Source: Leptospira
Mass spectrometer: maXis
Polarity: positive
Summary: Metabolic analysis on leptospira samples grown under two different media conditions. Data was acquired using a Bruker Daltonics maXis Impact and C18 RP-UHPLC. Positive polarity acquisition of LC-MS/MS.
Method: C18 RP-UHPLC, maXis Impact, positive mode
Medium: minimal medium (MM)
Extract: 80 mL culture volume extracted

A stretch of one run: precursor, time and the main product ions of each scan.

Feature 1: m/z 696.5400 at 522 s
309.286 = 100, 310.290 = 23, 133.089 = 7, 89.062 = 4

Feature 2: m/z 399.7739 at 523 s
184.079 = 100, 256.011 = 86, 274.021 = 27, 214.947 = 25, 264.275 = 22, 370.258 = 20, 86.099 = 18, 379.263 = 16, 257.012 = 12, 237.999 = 12, 379.764 = 11, 125.002 = 11, 254.012 = 10, 104.109 = 9, 196.934 = 7, 293.160 = 7, 388.268 = 7, 240.009 = 7, 188.932 = 7, 260.143 = 6, 93.073 = 6, 262.261 = 6, 388.775 = 5, 255.018 = 5, 328.203 = 5, 265.280 = 4, 256.137 = 4, 326.185 = 4

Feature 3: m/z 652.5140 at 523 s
309.286 = 100, 310.290 = 26, 133.090 = 5

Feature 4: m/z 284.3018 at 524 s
284.302 = 100, 208.887 = 31, 236.887 = 29, 226.902 = 20, 190.879 = 18, 218.874 = 16, 231.903 = 11, 131.980 = 10, 200.873 = 8, 88.077 = 8, 206.876 = 7, 113.964 = 7, 116.110 = 6, 210.901 = 6, 192.895 = 5, 90.949 = 5, 225.889 = 5, 209.899 = 5, 213.896 = 4, 237.890 = 4

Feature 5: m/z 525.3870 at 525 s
525.388 = 100, 522.609 = 44, 523.613 = 19, 184.079 = 4, 523.369 = 2, 355.199 = 2, 501.134 = 2, 310.288 = 2

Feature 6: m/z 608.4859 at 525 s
309.286 = 100, 310.289 = 19, 327.235 = 10

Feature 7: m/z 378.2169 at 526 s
355.202 = 100, 335.175 = 43, 353.188 = 34, 174.995 = 26, 337.192 = 25, 189.010 = 24, 356.205 = 23, 333.158 = 16, 185.016 = 13, 255.071 = 11, 199.030 = 11, 167.042 = 11, 131.004 = 10, 203.026 = 10, 165.041 = 9, 153.027 = 9, 169.019 = 8, 157.019 = 8, 143.004 = 8, 354.196 = 8, 171.036 = 8, 170.999 = 7, 351.169 = 7, 336.178 = 7, 167.010 = 6, 181.055 = 6, 149.011 = 5, 229.061 = 5

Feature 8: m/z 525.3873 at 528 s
525.388 = 100, 522.611 = 60, 523.612 = 31, 184.079 = 5, 523.372 = 4

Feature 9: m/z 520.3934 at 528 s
309.286 = 100, 184.078 = 60, 256.010 = 48, 283.271 = 44, 310.291 = 34, 370.256 = 31, 379.261 = 28, 388.265 = 28, 274.022 = 17, 264.274 = 14, 379.763 = 13, 511.273 = 12, 355.201 = 12, 388.770 = 11, 284.274 = 10, 434.187 = 10, 370.754 = 10, 238.000 = 8, 133.089 = 7, 260.142 = 7, 86.098 = 6, 389.264 = 6, 452.197 = 6, 484.498 = 6, 214.949 = 6, 95.087 = 6, 121.103 = 6, 273.020 = 6

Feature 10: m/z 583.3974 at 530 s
583.395 = 100, 283.271 = 5, 284.273 = 3, 327.152 = 3, 506.368 = 3, 309.287 = 2, 581.304 = 1

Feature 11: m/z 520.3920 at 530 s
184.079 = 100, 309.286 = 99, 283.270 = 85, 256.008 = 69, 264.277 = 50, 370.255 = 36, 388.269 = 32, 379.266 = 24, 310.292 = 18, 511.269 = 17, 388.763 = 17, 328.209 = 16, 379.765 = 15, 389.266 = 15, 104.110 = 12, 452.195 = 12, 293.159 = 12, 237.999 = 12, 284.271 = 11, 265.275 = 11, 512.272 = 11, 493.266 = 10, 369.247 = 9, 95.088 = 9, 370.758 = 9

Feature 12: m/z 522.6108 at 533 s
522.609 = 100, 309.287 = 11, 184.079 = 9, 310.286 = 5, 256.012 = 4, 388.272 = 2, 283.271 = 2

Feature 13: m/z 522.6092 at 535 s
522.612 = 100, 309.288 = 9, 184.078 = 4, 310.292 = 4, 283.272 = 3, 270.318 = 3, 520.594 = 2, 509.357 = 2, 89.062 = 2

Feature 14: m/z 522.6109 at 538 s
522.611 = 100, 309.287 = 7, 283.271 = 5, 310.287 = 3, 509.358 = 3, 184.079 = 3, 270.324 = 2, 89.062 = 2

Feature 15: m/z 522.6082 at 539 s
522.611 = 100, 309.286 = 6, 283.271 = 3, 184.078 = 3, 509.357 = 3, 520.589 = 2, 270.324 = 2

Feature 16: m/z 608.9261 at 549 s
87.047 = 100, 309.287 = 61, 311.305 = 49, 117.096 = 19, 310.294 = 16, 506.376 = 14, 175.140 = 12, 283.272 = 11, 203.135 = 10, 99.084 = 10, 133.091 = 10, 312.308 = 9, 588.397 = 8, 233.184 = 7

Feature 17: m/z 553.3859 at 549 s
553.388 = 100, 550.647 = 53, 551.649 = 28, 551.371 = 5, 551.872 = 3, 550.570 = 3, 184.080 = 3, 87.046 = 2, 298.361 = 2

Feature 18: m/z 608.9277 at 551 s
87.047 = 100, 311.304 = 62, 309.290 = 46, 312.304 = 33, 588.912 = 17, 283.271 = 16, 310.294 = 14, 175.139 = 13, 588.408 = 12, 117.095 = 11, 203.136 = 9, 99.083 = 8, 475.302 = 8, 417.260 = 8

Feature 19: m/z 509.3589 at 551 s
509.360 = 100, 235.972 = 6, 217.961 = 5, 212.959 = 4, 507.391 = 4, 507.356 = 4

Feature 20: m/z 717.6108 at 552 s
184.080 = 100, 577.535 = 29, 575.520 = 13, 578.542 = 8, 309.289 = 6, 576.523 = 5, 185.084 = 5

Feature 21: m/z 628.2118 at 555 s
355.081 = 100, 223.072 = 62, 299.072 = 58, 285.019 = 40, 356.081 = 37, 225.051 = 30, 359.039 = 28, 357.080 = 19, 300.072 = 18, 371.113 = 17, 224.072 = 12, 286.019 = 11, 360.040 = 10, 429.103 = 10, 167.061 = 9, 281.060 = 9, 73.049 = 8, 301.069 = 8, 91.059 = 7, 297.092 = 7, 287.017 = 7, 267.007 = 6, 226.051 = 6, 372.114 = 6, 373.099 = 6, 149.050 = 5, 358.080 = 5, 303.026 = 5

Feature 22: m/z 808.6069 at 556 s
184.079 = 100, 309.289 = 67, 146.987 = 45, 808.606 = 29, 283.273 = 20, 749.528 = 20, 310.294 = 19, 625.537 = 15, 751.544 = 13, 750.539 = 10, 133.090 = 9, 626.539 = 8, 603.554 = 8, 307.271 = 7, 86.100 = 7, 627.550 = 6, 628.548 = 6, 604.557 = 6, 89.062 = 5, 177.118 = 5, 265.262 = 5, 185.084 = 5, 752.551 = 4, 311.302 = 4

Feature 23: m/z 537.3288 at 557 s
537.328 = 100, 381.813 = 3, 497.299 = 3, 184.079 = 3, 426.808 = 2, 336.813 = 2, 282.299 = 1

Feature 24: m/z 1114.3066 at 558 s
309.290 = 100, 310.293 = 23, 307.274 = 22, 283.274 = 15, 133.091 = 11, 177.119 = 6, 308.276 = 5, 89.062 = 4, 1112.791 = 4

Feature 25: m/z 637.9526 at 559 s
87.048 = 100, 309.290 = 98, 310.292 = 26, 203.135 = 20, 175.140 = 10, 283.279 = 8, 617.436 = 8, 457.282 = 8, 184.084 = 8, 311.315 = 7, 475.312 = 7, 261.182 = 7

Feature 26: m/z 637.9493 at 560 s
87.047 = 100, 309.291 = 73, 311.305 = 22, 203.134 = 21, 184.077 = 16, 117.095 = 16, 475.301 = 13, 88.050 = 11, 310.295 = 10, 175.139 = 10, 417.264 = 10, 233.181 = 9, 157.129 = 9, 89.065 = 7, 591.403 = 6

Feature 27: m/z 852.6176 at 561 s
309.290 = 100, 310.292 = 20, 283.273 = 11, 133.091 = 7, 89.063 = 6, 307.272 = 6, 265.263 = 5, 311.301 = 5, 177.119 = 4

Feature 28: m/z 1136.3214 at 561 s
309.289 = 100, 310.294 = 22, 307.273 = 20, 133.091 = 13, 283.272 = 10, 308.277 = 6, 177.120 = 5, 89.062 = 5

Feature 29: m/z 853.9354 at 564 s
309.290 = 100, 310.293 = 21, 283.273 = 11, 133.091 = 8, 89.063 = 6, 307.275 = 5, 265.264 = 5, 184.079 = 4

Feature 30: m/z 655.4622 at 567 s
655.461 = 100, 309.289 = 47, 653.359 = 19, 310.290 = 10, 519.278 = 9, 311.301 = 8, 87.046 = 8, 653.449 = 7, 199.140 = 5

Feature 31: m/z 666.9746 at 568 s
87.047 = 100, 309.292 = 26, 311.306 = 24, 203.134 = 18, 283.275 = 14, 88.050 = 12, 117.096 = 12, 184.079 = 11, 319.223 = 10, 175.139 = 10, 81.036 = 8, 475.307 = 8, 417.260 = 8, 145.093 = 7, 664.523 = 7, 341.206 = 7, 115.079 = 7, 646.961 = 7, 261.183 = 7, 177.119 = 6, 99.086 = 6

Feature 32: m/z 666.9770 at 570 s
87.047 = 100, 203.135 = 24, 309.290 = 15, 175.140 = 13, 311.306 = 11, 117.095 = 10, 261.179 = 10, 133.092 = 10, 533.348 = 8, 233.183 = 8, 649.426 = 7, 145.091 = 6, 646.957 = 6, 88.051 = 5, 647.957 = 5, 417.265 = 5, 646.447 = 5, 184.079 = 5, 283.277 = 5, 341.209 = 5, 377.265 = 4, 200.129 = 4

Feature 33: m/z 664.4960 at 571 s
87.047 = 100, 203.135 = 27, 184.082 = 20, 309.289 = 16, 117.095 = 12, 175.143 = 11, 311.297 = 9, 261.180 = 8, 233.182 = 8, 133.091 = 8, 661.494 = 7, 341.208 = 7, 157.127 = 6, 646.450 = 6, 662.492 = 6, 145.091 = 6, 88.050 = 6, 319.221 = 6

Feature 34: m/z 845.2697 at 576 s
309.292 = 100, 283.274 = 32, 310.296 = 22, 133.092 = 10, 307.276 = 9, 311.304 = 8, 284.280 = 7, 184.081 = 5, 841.923 = 5, 281.260 = 5, 177.120 = 5, 135.123 = 4, 841.592 = 4

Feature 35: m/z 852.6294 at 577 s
309.292 = 100, 310.296 = 18, 283.276 = 11, 307.275 = 9, 133.091 = 7, 265.264 = 6, 177.121 = 5

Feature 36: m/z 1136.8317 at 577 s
309.292 = 100, 307.275 = 21, 310.296 = 20, 283.275 = 12, 133.092 = 10, 177.120 = 5, 89.063 = 5, 1136.827 = 4

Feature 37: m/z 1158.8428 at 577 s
309.292 = 100, 307.276 = 23, 310.295 = 20, 283.275 = 15, 133.092 = 12, 308.280 = 6, 1158.836 = 5, 177.120 = 5, 89.063 = 4, 311.301 = 4

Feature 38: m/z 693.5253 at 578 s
87.047 = 100, 309.292 = 68, 203.136 = 39, 117.096 = 17, 691.489 = 17, 283.277 = 15, 310.294 = 15, 184.082 = 14, 549.513 = 12, 311.312 = 11, 690.993 = 11, 175.140 = 11, 157.128 = 10, 233.183 = 10, 261.178 = 9, 145.092 = 9, 690.538 = 8, 81.036 = 8, 551.521 = 7, 367.372 = 6, 133.092 = 6, 319.226 = 6, 675.481 = 6, 689.476 = 6, 475.307 = 5

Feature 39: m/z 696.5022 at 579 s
87.048 = 100, 309.291 = 51, 203.139 = 22, 310.293 = 16, 117.097 = 15, 145.093 = 14, 283.275 = 12, 693.637 = 10, 175.142 = 10, 311.304 = 9, 88.052 = 9, 133.090 = 9, 184.082 = 9, 417.259 = 8, 341.208 = 7, 233.184 = 7, 591.394 = 7, 533.346 = 6, 475.309 = 6, 694.645 = 6, 261.180 = 6, 675.468 = 6, 204.140 = 5, 694.526 = 5, 675.972 = 5, 319.225 = 5, 200.131 = 5, 177.120 = 5

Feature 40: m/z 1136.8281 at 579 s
309.292 = 100, 307.276 = 22, 310.294 = 21, 283.276 = 11, 133.092 = 10, 177.120 = 5, 89.063 = 4

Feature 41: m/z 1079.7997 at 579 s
309.292 = 100, 283.275 = 31, 310.296 = 24, 133.091 = 16, 307.276 = 12, 281.260 = 11, 177.121 = 6, 284.279 = 6, 89.063 = 5, 311.305 = 5

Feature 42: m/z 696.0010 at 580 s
87.047 = 100, 309.290 = 43, 203.135 = 19, 117.094 = 17, 175.141 = 10, 283.280 = 10, 133.091 = 9, 310.293 = 8, 675.479 = 7, 233.184 = 7, 145.092 = 7, 88.049 = 6, 261.180 = 6, 533.350 = 6, 311.308 = 6, 341.205 = 5, 99.083 = 5, 307.282 = 5, 417.260 = 4, 693.636 = 4

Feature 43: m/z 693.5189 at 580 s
87.048 = 100, 309.292 = 34, 203.136 = 31, 117.096 = 14, 691.486 = 13, 690.479 = 13, 145.094 = 12, 200.131 = 11, 283.277 = 8, 310.298 = 8, 175.141 = 7, 311.307 = 7, 184.082 = 7, 233.184 = 7, 549.515 = 6, 341.206 = 6, 204.141 = 6, 133.092 = 5, 99.084 = 5, 115.081 = 5, 417.270 = 5, 88.052 = 5, 307.273 = 5, 319.223 = 5, 261.180 = 5, 157.130 = 5, 675.472 = 4, 649.444 = 4

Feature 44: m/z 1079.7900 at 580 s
309.292 = 100, 283.274 = 29, 310.295 = 24, 133.092 = 13, 281.259 = 13, 307.276 = 13, 177.119 = 6, 311.304 = 6, 89.063 = 6, 284.278 = 6

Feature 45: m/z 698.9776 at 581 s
698.981 = 100, 184.081 = 86, 87.047 = 48, 309.291 = 39, 697.385 = 18, 203.137 = 11, 200.131 = 9, 417.259 = 8, 310.295 = 8, 341.205 = 7, 675.476 = 6, 261.179 = 5, 283.274 = 5, 311.308 = 5, 475.308 = 5, 88.051 = 5, 117.096 = 5, 696.488 = 4, 255.166 = 4, 133.090 = 4, 591.395 = 4, 685.470 = 4

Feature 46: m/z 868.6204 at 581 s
309.291 = 100, 310.295 = 24, 283.275 = 13, 307.277 = 10, 133.091 = 10, 265.265 = 6

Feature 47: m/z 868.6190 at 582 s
309.292 = 100, 310.296 = 24, 283.275 = 11, 307.275 = 11, 133.092 = 7, 89.063 = 5, 265.264 = 4, 311.301 = 4

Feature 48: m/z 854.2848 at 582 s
309.292 = 100, 310.295 = 20, 283.274 = 13, 133.092 = 6, 307.276 = 6, 89.063 = 5, 265.264 = 5

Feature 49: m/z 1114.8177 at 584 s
309.293 = 100, 307.277 = 22, 310.296 = 21, 283.275 = 15, 133.092 = 11, 177.120 = 6, 89.063 = 5, 308.280 = 5

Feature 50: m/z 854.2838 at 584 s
309.292 = 100, 310.295 = 23, 283.276 = 12, 133.092 = 8, 265.264 = 5, 307.276 = 5

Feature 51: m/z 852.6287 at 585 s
309.293 = 100, 310.297 = 21, 283.277 = 10, 133.093 = 8, 307.277 = 8, 265.265 = 6
